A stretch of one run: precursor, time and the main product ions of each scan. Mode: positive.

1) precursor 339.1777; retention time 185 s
339.1779 (999), 247.0851 (104), 208.0609 (78), 183.9531 (69), 86.0965 (84), 70.0655 (52)

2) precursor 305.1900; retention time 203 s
296.7791 (24), 245.1647 (78), 201.1657 (18), 196.7632 (19), 181.1052 (32), 180.1018 (999), 168.1014 (24), 166.0864 (131), 138.0911 (120), 124.0762 (40), 109.1377 (16), 108.0805 (29), 101.1324 (21), 95.0856 (32), 94.1012 (18), 84.0809 (20), 75.0375 (19), 70.0656 (31), 67.0199 (17)

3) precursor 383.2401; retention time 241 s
383.2349 (999), 269.7422 (65), 248.0379 (69), 248.0128 (76), 230.9169 (67), 181.9648 (73), 83.0202 (55), 74.0715 (104)

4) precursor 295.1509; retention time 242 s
295.1505 (999), 277.2160 (133), 182.1172 (72), 160.1160 (72), 109.1011 (76), 95.0855 (68), 81.0701 (127), 79.0546 (77), 79.0366 (53)

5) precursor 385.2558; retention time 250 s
385.2545 (999), 369.2376 (106), 351.2285 (142), 181.8428 (102), 158.1774 (106), 112.9044 (109), 82.9672 (87), 53.0206 (80)

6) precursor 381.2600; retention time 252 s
314.9614 (601), 310.9405 (596), 265.1530 (999), 201.2437 (641), 160.0724 (649), 154.0970 (630), 136.1580 (610), 88.9878 (549)

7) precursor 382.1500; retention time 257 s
250.1116 (999), 194.8405 (43), 194.0495 (324), 182.0493 (599), 147.1166 (45), 140.9713 (41), 106.1330 (39), 89.0440 (50), 81.9445 (37)

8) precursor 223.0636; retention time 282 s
223.0637 (999), 207.0326 (168), 154.0866 (131), 109.1014 (136), 91.0572 (109), 64.9266 (88), 50.9955 (71)

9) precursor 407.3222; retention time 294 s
335.8048 (428), 213.1634 (538), 201.1625 (391), 197.1323 (566), 187.1479 (999), 173.1323 (808), 163.1481 (431), 161.1327 (456), 159.1170 (761), 145.1015 (672), 121.1012 (518), 109.1009 (536), 107.0852 (583), 105.0699 (443)

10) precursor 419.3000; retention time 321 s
419.2946 (999), 401.2860 (89), 373.2881 (121), 227.1792 (118), 219.1383 (92), 201.1638 (127), 199.1482 (270), 197.1335 (88), 187.1484 (557), 185.1325 (312), 183.1170 (100), 175.1484 (88), 173.1326 (368), 171.1165 (110), 159.1168 (195), 157.1008 (248), 147.1174 (128), 145.1011 (340), 131.0855 (92), 119.0855 (136), 109.1015 (112), 105.0697 (124)

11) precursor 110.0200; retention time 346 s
96.0093 (109), 91.9147 (12), 91.9098 (17), 90.9478 (41), 87.0041 (999), 81.0701 (42), 77.9988 (42), 72.9373 (95), 69.9345 (14), 67.0546 (181)

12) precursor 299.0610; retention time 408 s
299.0612 (999), 283.0291 (63), 281.0512 (90), 62.0605 (94), 58.0179 (31)

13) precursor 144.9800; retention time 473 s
144.9821 (40), 121.9661 (999), 103.9555 (130), 62.9294 (181)

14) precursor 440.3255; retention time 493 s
440.3261 (999), 305.2810 (114), 164.8115 (30), 158.0339 (160), 94.0409 (30)

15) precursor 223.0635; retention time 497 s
223.0640 (999), 113.9273 (125), 63.6752 (107)

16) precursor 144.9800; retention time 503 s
144.9821 (31), 121.9662 (999), 103.9555 (140), 62.9295 (190)

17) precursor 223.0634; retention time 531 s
223.0635 (999), 128.7162 (181), 128.2856 (170), 89.8339 (162), 78.9336 (154), 62.2814 (154)

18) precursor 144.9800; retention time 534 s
144.9821 (35), 121.9661 (999), 103.9556 (138), 62.9295 (204)

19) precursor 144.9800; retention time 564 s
144.9825 (50), 121.9661 (999), 103.9556 (146), 62.9294 (204)

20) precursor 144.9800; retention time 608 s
121.9662 (999), 120.9651 (128), 103.9556 (112), 92.9986 (28), 62.9295 (182)

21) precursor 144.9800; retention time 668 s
144.9819 (38), 121.9662 (999), 103.9554 (106), 62.9295 (168)

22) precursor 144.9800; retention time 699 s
144.9821 (38), 135.1141 (18), 121.9661 (999), 120.9649 (36), 103.9556 (117), 62.9294 (199), 59.9957 (14)

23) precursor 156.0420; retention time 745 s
156.0422 (999), 142.9673 (56), 140.9517 (70), 132.9756 (42), 132.9588 (48), 131.9743 (218), 115.9640 (243), 114.9667 (81), 114.9486 (58), 113.9635 (494), 102.9480 (51), 90.9477 (170), 85.0863 (38), 74.8801 (37), 74.0967 (200), 73.9382 (47), 72.9374 (436), 68.9344 (39)

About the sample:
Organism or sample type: Mus musculus
Acquired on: Q Exactive
Study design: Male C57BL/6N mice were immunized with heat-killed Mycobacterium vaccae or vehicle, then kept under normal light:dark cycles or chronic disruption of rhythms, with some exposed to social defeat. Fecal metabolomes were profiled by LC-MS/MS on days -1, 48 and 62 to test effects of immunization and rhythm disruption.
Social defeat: SD
Treatment: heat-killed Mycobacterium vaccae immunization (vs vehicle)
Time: day 62
Setting: chronic disruption of rhythms
Latitude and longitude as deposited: 40.10 N, 107.25 W
Strain: C57BL/6N
Method: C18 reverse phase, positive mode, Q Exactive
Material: feces
Data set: ONR Primary - Stool
Repository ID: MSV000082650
